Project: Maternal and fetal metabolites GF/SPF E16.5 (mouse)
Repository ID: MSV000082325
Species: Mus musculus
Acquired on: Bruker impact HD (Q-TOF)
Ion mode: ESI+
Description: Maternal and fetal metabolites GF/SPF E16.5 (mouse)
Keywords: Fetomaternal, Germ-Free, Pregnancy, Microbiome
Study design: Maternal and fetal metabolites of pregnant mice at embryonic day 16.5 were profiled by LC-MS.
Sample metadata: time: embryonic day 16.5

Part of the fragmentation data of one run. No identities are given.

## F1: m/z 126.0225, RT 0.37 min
126.022 100
84.959 50
83.046 9
101.032 9
120.979 8
97.046 7
117.975 5

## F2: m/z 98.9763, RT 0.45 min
98.978 100
80.277 9

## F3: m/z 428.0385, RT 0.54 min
136.061 100
348.072 23
81.033 18
352.095 17
245.090 14
178.068 13
314.893 13
167.014 12
394.832 12
101.019 11

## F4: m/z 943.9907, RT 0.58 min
943.995 100
716.926 6
647.486 5
184.073 5
267.043 5
748.386 5
749.761 5
637.426 5
390.071 5
407.963 5

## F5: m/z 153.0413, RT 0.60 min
153.043 100
148.981 16
136.024 12
130.962 11
135.992 11
110.973 7
112.957 7
121.029 6
120.024 5

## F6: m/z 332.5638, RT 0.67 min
123.055 100
136.061 56
232.082 19
290.947 15
135.917 13
247.008 13
324.388 10
135.076 9
283.009 9
224.948 9

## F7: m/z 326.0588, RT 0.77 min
326.059 100
84.044 29
255.046 13
273.039 12
267.035 12
229.041 11
255.022 11
151.022 11
239.031 11
142.048 10

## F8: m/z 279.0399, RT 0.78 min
98.978 100
177.006 67
158.998 65
195.019 43
128.984 18
207.015 15
219.017 15
184.011 14
128.942 14
134.962 14

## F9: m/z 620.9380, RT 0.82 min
136.064 100
560.907 71
578.931 67
620.939 60
338.015 51
393.969 50
512.442 48
475.899 44
234.911 43
453.111 43

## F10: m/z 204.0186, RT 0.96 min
98.976 100
176.986 58
158.976 35
158.999 33
116.985 24
195.017 23
134.996 13
183.033 13
120.082 12
130.964 12

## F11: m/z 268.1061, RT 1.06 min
136.061 100
137.048 85
268.103 41
228.901 12
207.020 11
200.980 10
205.044 9
229.015 9
250.999 9
132.931 8

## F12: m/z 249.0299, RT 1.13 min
189.007 100
207.014 71
98.976 27
208.027 18
117.992 15
174.965 14
100.991 12
173.987 12
157.916 11
228.946 11

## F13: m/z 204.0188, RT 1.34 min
158.974 100
98.975 64
177.007 42
132.961 39
162.991 25
163.023 23
195.018 23
116.989 22
176.985 22
158.015 17

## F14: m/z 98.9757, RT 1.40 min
98.976 100
80.970 5

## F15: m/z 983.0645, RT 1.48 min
922.012 100
720.259 12
666.871 11
924.031 11
250.918 11
259.930 10
491.280 10
297.846 10
923.006 10
321.931 10

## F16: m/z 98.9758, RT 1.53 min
98.976 100
88.606 4

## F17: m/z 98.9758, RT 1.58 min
98.976 100
97.962 3

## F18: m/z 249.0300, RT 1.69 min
207.017 100
98.977 54
189.004 47
161.017 27
201.125 18
220.038 17
130.974 16
190.945 16
178.985 15
190.014 15

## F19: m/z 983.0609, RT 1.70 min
922.005 100
923.021 35
678.002 14
155.969 13
793.033 12
790.006 12
765.766 10
836.074 10
268.923 9
339.836 9

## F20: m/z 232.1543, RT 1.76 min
132.959 100
192.987 79
190.969 51
116.965 49
127.029 47
150.966 47
158.012 46
160.975 46
98.974 44
191.047 41

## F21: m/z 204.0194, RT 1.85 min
98.976 100
176.982 44
158.995 39
163.021 31
195.021 27
132.961 20
177.008 19
158.976 16
181.004 12
156.043 12

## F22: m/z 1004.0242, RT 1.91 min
943.998 100
944.986 16
394.945 13
922.009 13
84.915 11
943.905 11
816.840 11
476.192 10
624.834 10
327.225 9

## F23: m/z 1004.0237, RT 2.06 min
943.996 100
944.994 36
630.769 18
946.005 15
813.249 10
834.326 9
614.839 8
584.514 8
910.755 8
986.283 7

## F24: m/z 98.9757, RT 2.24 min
98.976 100
99.374 3

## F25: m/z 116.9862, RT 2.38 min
98.975 100
116.984 29
74.933 14
97.953 9

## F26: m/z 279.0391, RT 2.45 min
177.009 100
98.974 80
159.000 74
195.014 68
237.028 58
207.019 44
219.014 22
133.086 15
251.969 15
173.961 14

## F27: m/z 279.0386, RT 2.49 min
158.996 100
195.018 86
98.974 49
177.007 43
116.987 37
237.036 36
219.022 23
218.003 17
173.957 16
179.916 15

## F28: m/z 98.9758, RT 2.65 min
98.975 100
97.992 5
98.061 4

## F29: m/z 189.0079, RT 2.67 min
98.975 100
189.009 40
116.984 29
146.061 21
143.003 19
144.079 18
165.017 18
128.988 17
142.023 14
101.001 13

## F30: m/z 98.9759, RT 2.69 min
98.976 100
97.968 3
97.992 3

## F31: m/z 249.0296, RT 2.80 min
207.018 100
189.004 39
98.973 20
142.995 19
146.998 16
185.925 12
160.971 11
191.043 11
156.887 11
100.992 10

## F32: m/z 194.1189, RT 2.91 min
194.119 100
98.978 29
135.044 26
150.969 24
153.984 20
174.970 17
108.087 14
146.021 13
142.953 12
183.120 12

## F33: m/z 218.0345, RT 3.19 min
98.977 100
158.993 44
175.988 21
173.985 19
139.999 18
177.011 15
131.972 15
116.991 14
99.982 14
133.984 13

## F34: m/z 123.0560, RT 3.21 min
123.056 100
113.963 10
83.060 2
110.038 2

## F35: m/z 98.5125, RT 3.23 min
87.004 100
96.014 40
77.999 38

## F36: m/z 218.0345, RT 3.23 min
158.995 100
177.008 69
98.975 60
158.014 43
116.984 33
195.017 28
139.040 22
150.984 20
195.045 19
194.980 17

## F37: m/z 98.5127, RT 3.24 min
87.005 100
96.012 71
79.018 16

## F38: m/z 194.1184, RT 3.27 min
194.120 100
153.977 36
135.046 16
130.959 13
132.957 12
146.998 11
110.975 9
124.086 9
178.032 9
146.981 8

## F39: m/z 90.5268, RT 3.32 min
87.005 100
78.000 40
88.004 7

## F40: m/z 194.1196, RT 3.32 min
194.118 100
135.042 33
153.978 25
148.014 15
171.991 15
167.037 14
156.025 11
130.952 11
165.001 11
174.979 11

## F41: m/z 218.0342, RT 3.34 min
177.008 100
98.975 96
195.016 61
158.997 60
192.000 46
176.989 35
194.948 21
157.019 20
158.021 20
92.970 19

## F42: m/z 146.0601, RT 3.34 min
146.063 100
123.010 21
128.993 12
141.014 12
104.012 11
117.056 10
120.042 10
133.002 8
139.016 8
121.009 5

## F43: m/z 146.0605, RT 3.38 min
146.061 100
123.004 18
98.975 9
123.028 7
116.981 6
123.963 6
124.015 6
84.958 5
128.987 5
134.030 5

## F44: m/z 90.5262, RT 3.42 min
87.005 100
77.999 15
87.508 10
82.996 7

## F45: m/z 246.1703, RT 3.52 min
246.167 100
221.039 19
187.101 19
140.999 17
158.980 17
242.959 14
103.006 14
195.010 13
85.031 13
184.051 13

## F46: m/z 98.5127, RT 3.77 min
87.004 100
96.010 48
89.013 33
90.009 31

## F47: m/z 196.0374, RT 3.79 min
196.037 100
155.974 53
173.983 34
132.958 12
179.999 5
142.956 5
167.083 4
180.986 4
151.038 4
187.063 4

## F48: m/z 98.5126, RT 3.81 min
87.004 100
77.998 47
90.009 35
96.009 30
93.041 29
82.994 16
90.947 15

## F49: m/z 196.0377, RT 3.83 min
173.985 100
155.974 96
196.039 69
111.985 18
153.980 17
185.053 14
132.960 13
150.971 11
154.968 10
142.955 9

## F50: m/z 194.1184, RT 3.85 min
194.119 100
135.043 15
174.991 12
98.980 12
99.989 10
158.068 10
131.000 10
174.977 9
149.955 8
169.036 7

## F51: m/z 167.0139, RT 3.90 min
84.960 100
124.088 19
125.988 19
162.004 18
143.992 17
120.078 12
104.025 11
109.005 11
122.021 10
145.002 8

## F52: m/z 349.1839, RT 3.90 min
349.184 100
329.251 16
252.120 15
134.046 15
304.191 15
255.128 14
301.181 14
200.979 13
150.970 13
160.060 13

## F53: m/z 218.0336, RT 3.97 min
159.000 100
98.972 99
135.966 48
189.070 48
195.025 48
202.127 47
177.019 44
173.056 43
137.098 41
199.000 41

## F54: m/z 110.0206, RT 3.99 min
87.005 100
77.998 62
99.016 23
86.004 20
79.019 15
82.997 15
82.003 12
100.947 9

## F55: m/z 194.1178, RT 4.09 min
194.120 100
153.976 23
108.015 18
155.976 15
167.088 12
120.999 11
128.999 11
157.016 11
171.991 11
148.971 10

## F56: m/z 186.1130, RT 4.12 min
186.115 100
140.109 71
145.008 18
98.976 15
146.017 11
163.003 11
155.033 7
128.097 6
153.053 6
154.046 6

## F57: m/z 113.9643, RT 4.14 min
113.964 100
90.950 20
99.006 13
83.000 11

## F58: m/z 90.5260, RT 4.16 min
87.005 100
78.001 18
78.093 10
82.998 10

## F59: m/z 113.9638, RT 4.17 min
113.964 100
90.948 26
81.015 9
100.944 6
96.022 4

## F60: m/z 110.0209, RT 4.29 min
78.000 100
87.005 50
99.013 40
96.010 17
86.006 13
102.028 9
99.950 8

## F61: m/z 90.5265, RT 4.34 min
87.004 100
79.018 8
77.999 8
88.023 6

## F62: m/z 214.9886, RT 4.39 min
191.972 100
132.957 72
155.975 37
174.971 27
173.960 22
150.969 21
192.007 21
131.928 20
196.004 18
119.087 16

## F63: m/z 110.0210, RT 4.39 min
87.006 100
99.014 91
96.010 83
78.001 69
108.020 28
95.030 25
84.017 23
97.011 23
105.945 19
95.084 16

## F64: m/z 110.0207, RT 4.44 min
99.014 100
87.005 90
96.009 67
110.020 41
78.001 35
79.019 27
98.009 25
81.071 20
99.100 20

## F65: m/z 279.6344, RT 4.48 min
130.047 100
207.020 77
248.115 69
116.068 68
84.044 59
135.005 58
168.083 54
250.170 50
188.094 45
216.928 45

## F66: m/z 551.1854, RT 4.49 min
551.185 100
220.008 75
276.074 68
422.144 56
231.042 28
526.996 26
476.149 25
304.082 22
115.966 19
477.153 18

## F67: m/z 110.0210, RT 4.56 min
87.005 100
99.013 61
96.009 31
77.999 27
86.010 21
77.004 15
82.998 15
95.030 15
95.014 11
100.012 10

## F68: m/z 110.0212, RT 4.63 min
87.005 100
96.010 45
99.014 39
98.022 27
77.996 24
95.009 21
79.000 20

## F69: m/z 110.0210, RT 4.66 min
87.004 100
77.999 83
99.014 58
95.030 28
96.012 22
110.018 21
99.939 20
95.012 18

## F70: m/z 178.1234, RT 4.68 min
178.122 100
129.069 11
135.001 11
155.030 10
117.007 9
167.039 8
115.051 8
159.073 8
167.978 8
169.018 7

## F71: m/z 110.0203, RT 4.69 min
87.004 100
99.017 58
78.001 35
96.007 20
90.947 11
100.036 10
82.998 9

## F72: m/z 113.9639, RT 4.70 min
113.965 100
90.947 11
100.940 6
110.975 6

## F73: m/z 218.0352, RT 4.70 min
98.978 100
158.995 74
171.001 51
184.091 44
185.004 42
131.978 38
118.920 37
189.019 37
177.010 36
194.986 36

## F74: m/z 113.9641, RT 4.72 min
113.964 100
90.943 11
81.013 8
79.048 4

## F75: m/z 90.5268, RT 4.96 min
87.005 100
78.001 27
79.514 12
88.022 12

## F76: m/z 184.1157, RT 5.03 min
184.115 100
161.098 73
143.090 44
141.957 44
159.970 38
179.112 27
180.112 22
151.070 21
163.114 21
157.141 20

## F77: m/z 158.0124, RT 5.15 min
98.976 100
92.017 21
116.983 18
99.084 13
135.033 11
74.931 9
134.990 9
133.959 8
131.085 8
84.960 8

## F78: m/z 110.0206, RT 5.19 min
99.014 100
87.005 76
78.002 75
110.021 60
86.027 32
89.009 32
96.008 21
82.063 20

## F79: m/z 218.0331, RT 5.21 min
132.061 100
195.025 100
158.995 90
139.999 69
172.120 67
205.070 67
161.989 65
98.974 57
154.942 57
207.084 55

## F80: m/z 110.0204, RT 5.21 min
87.004 100
77.999 38
96.011 22
86.007 19
98.018 19

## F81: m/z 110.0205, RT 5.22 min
96.010 100
87.005 87
99.014 43
82.998 27
81.071 25
100.012 25
92.002 25
98.011 24
100.080 10
97.862 8

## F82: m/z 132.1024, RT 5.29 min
86.098 100
132.103 85
116.063 15
97.019 14
112.997 13
110.019 13
95.086 10
113.966 8

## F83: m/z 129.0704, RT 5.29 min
129.071 100
117.031 12
118.968 9
84.996 7
110.975 7
111.010 7
86.023 5
115.051 3

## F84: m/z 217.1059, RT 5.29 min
217.105 100
98.979 16
132.957 9
191.980 8
211.008 8
192.011 7
194.001 7
192.976 6
128.986 6
180.986 6

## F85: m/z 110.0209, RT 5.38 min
98.513 100
89.509 16
96.013 13
87.007 8
97.519 7
79.517 6
99.013 6

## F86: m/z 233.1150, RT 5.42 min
233.117 100
134.042 15
216.149 14
178.025 11
209.031 11
98.067 11
177.072 10
119.919 10
119.086 9
106.963 9

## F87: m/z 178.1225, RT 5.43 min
178.124 100
119.046 20
158.015 12
89.058 11
103.024 11
144.062 10
98.976 10
167.106 7
99.978 7
159.009 7

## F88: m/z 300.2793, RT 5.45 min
300.278 100
140.142 27
209.151 23
217.985 14
261.096 13
292.019 11
173.016 10
137.059 10
222.964 10
236.982 9

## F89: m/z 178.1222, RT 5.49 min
178.124 100
161.830 15
119.050 15
166.040 13
130.999 11
118.088 11
119.990 10
126.022 9
98.989 9
158.998 9

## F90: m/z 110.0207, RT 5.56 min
87.005 100
99.012 86
77.999 69
97.010 63
96.007 49
110.021 27
98.024 25
100.958 21
105.923 13

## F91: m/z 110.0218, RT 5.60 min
87.005 100
77.999 83
99.016 46
96.010 34
82.000 24
86.007 21
98.018 15
90.988 14

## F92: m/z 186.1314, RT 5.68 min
163.116 100
145.104 67
186.133 36
146.018 34
127.095 31
144.021 30
164.063 22
164.033 19
158.017 18
146.052 17

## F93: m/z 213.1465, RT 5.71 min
213.148 100
84.962 16
131.087 12
186.010 11
131.026 11
176.008 11
191.082 9
125.988 9
132.961 9
153.131 8

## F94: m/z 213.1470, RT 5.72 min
213.147 100
142.955 13
125.985 12
179.145 9
143.999 8
147.055 8
155.080 8
161.070 8
188.007 7
193.121 7

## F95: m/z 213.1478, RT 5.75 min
213.147 100
131.930 21
158.050 19
202.071 16
142.954 15
152.070 14
153.070 14
173.967 13
181.055 13
130.086 13

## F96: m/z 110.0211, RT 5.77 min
96.008 100
87.006 55
97.018 47
97.003 45
107.031 45
78.002 42
99.015 38
82.001 28

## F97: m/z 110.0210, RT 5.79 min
87.004 100
96.011 32
77.999 19
99.013 19
82.998 19
100.015 19
90.989 14

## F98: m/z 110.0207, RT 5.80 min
87.004 100
77.999 48
96.011 26
98.028 25
100.032 20
98.990 19
97.008 16
98.011 15
80.011 14
97.988 14

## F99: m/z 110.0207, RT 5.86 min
87.006 100
99.015 61
78.002 53
86.006 38
76.999 36
98.015 35
83.995 30
88.005 29
82.996 24

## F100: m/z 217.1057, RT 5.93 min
217.106 100
158.016 24
98.974 16
174.997 14
133.975 14
156.174 12
174.954 12
176.974 12
134.862 11
116.994 11

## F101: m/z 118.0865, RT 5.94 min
118.088 100
95.025 9
98.975 8
113.021 7
89.060 5

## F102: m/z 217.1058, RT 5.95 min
217.104 100
193.021 12
97.015 10
174.981 10
180.886 10
176.143 10
175.986 9
176.986 9
132.958 8
155.976 8

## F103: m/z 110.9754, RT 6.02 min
87.005 100
110.976 57
97.007 31
99.014 25
79.021 19
77.998 18
83.997 15
107.028 12
106.017 11
90.952 11

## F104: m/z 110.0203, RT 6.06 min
99.011 100
96.011 77
99.951 52
98.017 44
82.997 43
86.027 31
97.037 17

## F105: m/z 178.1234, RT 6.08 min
178.124 100
98.976 20
131.001 17
112.977 13
155.001 11
155.026 10
161.002 10
124.969 10
148.008 10
127.112 10

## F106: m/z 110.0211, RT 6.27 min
98.016 100
87.004 98
99.012 61
95.009 60
77.998 42

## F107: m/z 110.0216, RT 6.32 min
87.004 100
99.015 19
105.014 18
95.013 17
96.012 17
100.009 16
107.040 15
97.010 14
90.949 13

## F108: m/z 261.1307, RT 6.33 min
261.130 100
98.976 16
158.996 14
168.987 13
181.977 11
256.996 10
116.986 9
196.099 9
213.117 9
163.906 9

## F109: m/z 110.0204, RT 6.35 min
87.005 100
99.013 33
82.998 22
98.108 17
94.996 16
100.036 14
96.010 13
86.006 12
96.999 10
78.001 9

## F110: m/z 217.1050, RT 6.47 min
217.104 100
193.018 24
155.974 17
184.021 14
193.089 14
156.979 13
196.079 13
181.106 11
192.996 11
215.070 11

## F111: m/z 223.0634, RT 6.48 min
223.061 100
207.037 19
160.958 14
98.973 13
151.107 13
199.075 13
204.803 13
160.985 13
218.972 11
182.056 11

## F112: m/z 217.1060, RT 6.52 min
217.104 100
195.002 16
81.067 15
133.928 14
155.148 13
158.998 13
207.020 13
174.957 12
102.033 11
190.034 11

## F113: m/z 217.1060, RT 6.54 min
217.104 100
182.033 14
134.964 13
191.017 10
156.960 10
162.038 9
212.995 9
196.086 8
158.929 8
167.021 7

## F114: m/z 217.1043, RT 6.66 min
217.103 100
156.985 14
135.076 12
208.961 11
197.155 11
131.975 10
152.971 8
201.082 8
155.979 8
193.017 8

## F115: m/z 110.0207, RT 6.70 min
87.006 100
98.015 91
78.000 40
96.010 34
82.998 23
110.018 23
101.019 21
86.005 20
99.950 17
107.041 16

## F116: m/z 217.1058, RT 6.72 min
217.105 100
195.024 18
176.007 12
98.975 10
192.012 10
126.054 9
173.981 8
150.970 7
140.997 6
134.961 5

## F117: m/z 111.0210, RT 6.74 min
87.005 100
99.012 50
109.020 17
97.009 17
99.946 16
106.029 16
77.998 13
96.007 12
88.005 10

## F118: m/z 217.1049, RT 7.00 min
217.105 100
175.031 14
157.008 12
208.100 11
203.142 11
194.091 11
152.972 9
194.990 9
174.954 9
156.927 9
